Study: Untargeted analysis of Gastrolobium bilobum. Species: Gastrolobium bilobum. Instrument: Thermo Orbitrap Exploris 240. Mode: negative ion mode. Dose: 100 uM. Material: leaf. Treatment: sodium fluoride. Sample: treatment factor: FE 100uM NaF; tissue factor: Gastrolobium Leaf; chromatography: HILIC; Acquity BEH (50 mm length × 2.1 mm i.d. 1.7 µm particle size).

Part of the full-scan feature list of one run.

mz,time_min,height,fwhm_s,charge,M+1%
161.8846,0.43,1.1e5,6,-,-
184.0324,0.43,9.5e4,7,-,-
263.9175,0.43,5.9e4,3,-,-
212.9109,0.43,5.5e4,1,-,-
276.8679,0.43,5.6e5,6,-,-
162.9138,0.43,3.2e5,6,-,-
161.0819,0.43,1.8e5,2,-,-
261.8745,0.43,1.3e5,2,-,-
121.0295,0.43,1.1e5,1,-,-
283.9884,0.43,6.8e4,2,-,-
313.9350,0.43,6.4e4,5,-,-
246.8951,0.43,3.5e5,6,-,-
382.8395,0.43,2.4e5,6,-,-
62.9854,0.43,2.1e5,6,-,-
368.9662,0.43,1.1e5,7,-,-
282.9023,0.43,3.9e5,5,1,15
259.8777,0.43,3.1e5,6,-,-
260.8974,0.43,1.9e5,5,-,-
269.9065,0.43,1.4e5,6,-,-
193.9107,0.43,1.4e5,6,-,-
177.9085,0.43,8.8e4,6,-,-
399.8296,0.43,6.7e4,2,-,-
286.8967,0.44,3.6e5,6,-,-
273.8835,0.44,3.5e5,6,-,-
206.9101,0.44,1.2e5,3,-,-
251.8896,0.44,7.6e4,4,-,-
211.9213,0.44,7.5e4,7,-,-
226.8695,0.44,7.0e4,2,-,-
253.8432,0.44,6.6e4,1,-,-
229.9008,0.44,6.0e4,2,-,-
433.2078,0.44,2.6e5,2,-,-
115.9208,0.44,1.6e5,7,-,-
266.9122,0.44,1.5e5,3,-,-
463.2234,0.44,1.4e5,2,-,-
338.8752,0.44,1.2e5,3,-,-
103.9208,0.44,1.1e5,3,-,-
50.0224,0.44,9.8e4,2,-,-
66.0098,0.44,8.7e4,2,-,-
234.8556,0.44,7.5e4,7,-,-
348.8691,0.44,7.0e4,2,-,-
249.9973,0.44,6.9e4,1,-,-
279.9277,0.44,6.7e4,5,-,-
103.9185,0.44,6.6e4,2,-,-
411.1197,0.44,6.4e4,2,-,-
135.8948,0.44,6.3e4,2,-,-
93.0079,0.44,4.6e5,11,-,-
278.8649,0.44,2.0e5,3,-,-
169.0215,0.44,1.4e5,3,-,-
258.9018,0.44,1.3e5,5,-,-
227.0605,0.44,1.2e5,2,-,-
402.8381,0.44,9.4e4,3,-,-
166.0226,0.44,8.3e4,2,-,-
249.8919,0.44,3.8e5,6,-,-
243.8829,0.44,1.7e5,5,-,-
224.8712,0.44,1.2e5,4,-,-
188.9041,0.44,1.1e5,3,-,-
164.9380,0.44,1.1e5,6,-,-
197.9066,0.44,8.7e4,6,-,-
118.9242,0.44,6.5e4,1,-,-
231.9430,0.45,5.8e5,7,-,-
204.9321,0.45,1.2e5,2,-,-
320.0735,0.45,5.8e4,2,-,-
334.8838,0.45,1.7e5,6,-,-
193.0353,0.45,8.1e4,2,-,-
304.0867,0.45,4.3e5,3,-,-
233.8786,0.45,1.5e5,4,-,-
379.1612,0.45,8.8e4,2,-,-
344.9793,0.45,8.0e4,1,-,-
428.8449,0.45,7.4e4,5,-,-
159.8868,0.45,1.8e5,6,-,-
227.0563,0.45,1.4e5,3,-,-
222.8741,0.45,1.2e5,4,-,-
189.8581,0.45,6.8e4,3,-,-
396.1511,0.46,5.0e5,2,1,21
319.8889,0.46,1.1e5,5,-,-
333.8991,0.46,7.1e4,6,-,-
337.8787,0.46,2.1e5,6,-,-
294.0469,0.46,1.5e5,1,-,-
316.9210,0.46,1.2e5,7,-,-
201.9061,0.46,8.7e4,6,-,-
194.8556,0.46,5.2e4,1,-,-
149.9136,0.46,2.2e5,6,-,-
232.8586,0.46,1.1e5,6,-,-
316.9316,0.46,6.7e4,6,-,-
202.9289,0.46,6.1e4,5,-,-
146.0347,0.46,5.6e4,8,-,-
246.9274,0.46,1.1e5,7,-,-
103.9204,0.46,9.3e4,1,-,-
373.8086,0.46,9.0e4,4,-,-
118.9242,0.46,6.3e4,1,-,-
134.8652,0.46,6.1e4,2,-,-
332.8953,0.47,1.5e5,7,-,-
405.0374,0.47,1.4e5,7,-,-
290.0703,0.47,1.3e5,4,-,-
63.9926,0.47,3.3e5,1,-,-
258.1712,0.47,1.3e5,3,-,-
241.8779,0.47,1.3e5,6,-,-
191.0198,0.47,6.7e4,6,-,-
384.9403,0.47,6.4e4,1,-,-
307.8649,0.47,6.2e4,5,-,-
187.0612,0.47,1.1e5,2,-,-
227.0604,0.47,9.9e4,2,-,-
242.9065,0.47,9.3e4,6,-,-
352.9923,0.47,9.0e4,7,-,-
326.1095,0.47,8.2e4,2,-,-
180.8876,0.47,6.7e4,4,-,-
248.9019,0.47,6.6e4,2,-,-
223.8723,0.48,4.0e5,7,-,-
163.8974,0.48,1.4e5,6,-,-
432.1948,0.48,1.1e5,2,-,-
402.8379,0.48,7.4e4,2,-,-
195.9120,0.48,6.0e4,3,-,-
311.8570,0.48,3.0e5,6,-,-
321.1668,0.48,1.5e5,3,-,-
392.1565,0.48,1.4e5,2,-,-
148.9702,0.48,1.0e5,7,-,-
103.9205,0.48,9.1e4,1,-,-
222.0231,0.48,8.3e4,2,-,-
480.2450,0.48,5.3e4,2,-,-
431.1923,0.48,5.1e5,2,-,-
288.9113,0.48,2.6e5,6,-,-
452.2032,0.48,1.1e5,1,-,-
434.2110,0.48,7.6e4,1,-,-
119.9076,0.48,6.7e4,4,-,-
250.0566,0.48,5.7e4,3,-,-
186.9058,0.49,2.0e5,6,-,-
299.8923,0.49,1.6e5,2,-,-
237.8864,0.49,1.3e5,6,-,-
225.8700,0.49,1.1e5,7,-,-
252.9162,0.49,8.0e4,7,-,-
163.9288,0.49,6.6e4,8,-,-
226.9092,0.49,2.0e5,5,-,-
50.0224,0.49,1.1e5,2,-,-
209.9490,0.49,1.0e5,5,-,-
394.1720,0.49,1.0e5,3,-,-
212.9109,0.49,6.0e4,2,-,-
369.8713,0.49,5.8e4,2,-,-
221.8746,0.49,6.1e5,7,-,-
63.9926,0.49,3.2e5,2,-,-
247.8993,0.49,1.6e5,6,-,-
385.8478,0.49,1.4e5,6,-,-
163.9120,0.49,1.2e5,5,-,-
278.0681,0.49,1.2e5,1,-,-
200.0200,0.49,1.2e5,3,-,-
435.1881,0.49,8.6e4,2,-,-
370.1256,0.49,6.8e4,2,-,-
451.2020,0.49,5.4e5,2,-,-
246.8645,0.49,8.9e4,5,-,-
244.9037,0.49,8.7e4,6,-,-
310.8600,0.49,8.6e4,5,-,-
228.9047,0.49,8.0e4,6,-,-
220.9271,0.49,7.8e4,6,-,-
387.8436,0.49,7.3e4,4,-,-
202.0728,0.49,7.1e4,2,-,-
348.8691,0.49,6.6e4,2,-,-
216.8835,0.49,5.9e4,3,-,-
102.9320,0.49,5.4e4,2,-,-
420.1513,0.50,2.3e5,4,-,-
159.9192,0.50,1.5e5,6,-,-
103.9206,0.50,9.6e4,1,-,-
263.9174,0.50,6.3e4,2,-,-
306.0831,0.50,5.5e4,1,-,-
231.8831,0.50,8.9e4,6,-,-
207.9063,0.50,6.7e4,3,-,-
442.1104,0.50,6.0e4,2,-,-
287.0885,0.50,1.7e5,3,-,-
60.4751,0.50,6.3e4,2,-,-
231.9241,0.50,5.8e4,1,-,-
236.9528,0.50,5.2e4,2,-,-
134.8947,0.50,5.0e5,7,-,-
263.0158,0.50,4.5e5,8,-,-
136.8917,0.50,2.0e5,6,-,-
432.1872,0.50,1.6e5,2,-,-
180.8877,0.50,6.9e4,1,-,-
347.9022,0.50,6.7e4,1,-,-
219.9190,0.50,5.3e4,2,-,-
504.1722,0.51,2.1e5,2,-,-
227.0546,0.51,1.3e5,4,-,-
421.1546,0.51,6.2e4,2,-,-
253.8430,0.51,5.8e4,2,-,-
247.9175,0.51,2.8e5,7,-,-
249.9220,0.51,2.1e5,6,-,-
365.8493,0.51,8.6e4,2,-,-
135.8948,0.51,7.4e4,2,-,-
226.8693,0.51,6.7e4,1,-,-
165.8945,0.51,6.1e4,1,-,-
144.9198,0.51,5.8e4,1,-,-
174.9262,0.51,5.5e4,4,-,-
448.1098,0.51,6.3e5,2,1,20
389.0638,0.51,1.9e5,2,-,-
426.1155,0.51,1.4e5,2,-,-
425.1350,0.51,6.3e4,2,-,-
264.0191,0.51,5.4e4,1,-,-
249.8489,0.51,4.5e5,2,-,-
282.8411,0.51,2.1e5,6,-,-
195.8553,0.51,6.6e4,2,-,-
294.0765,0.52,3.4e5,2,-,-
251.8458,0.52,2.9e5,3,-,-
68.0016,0.52,1.1e5,1,-,-
168.0414,0.52,8.1e4,2,-,-
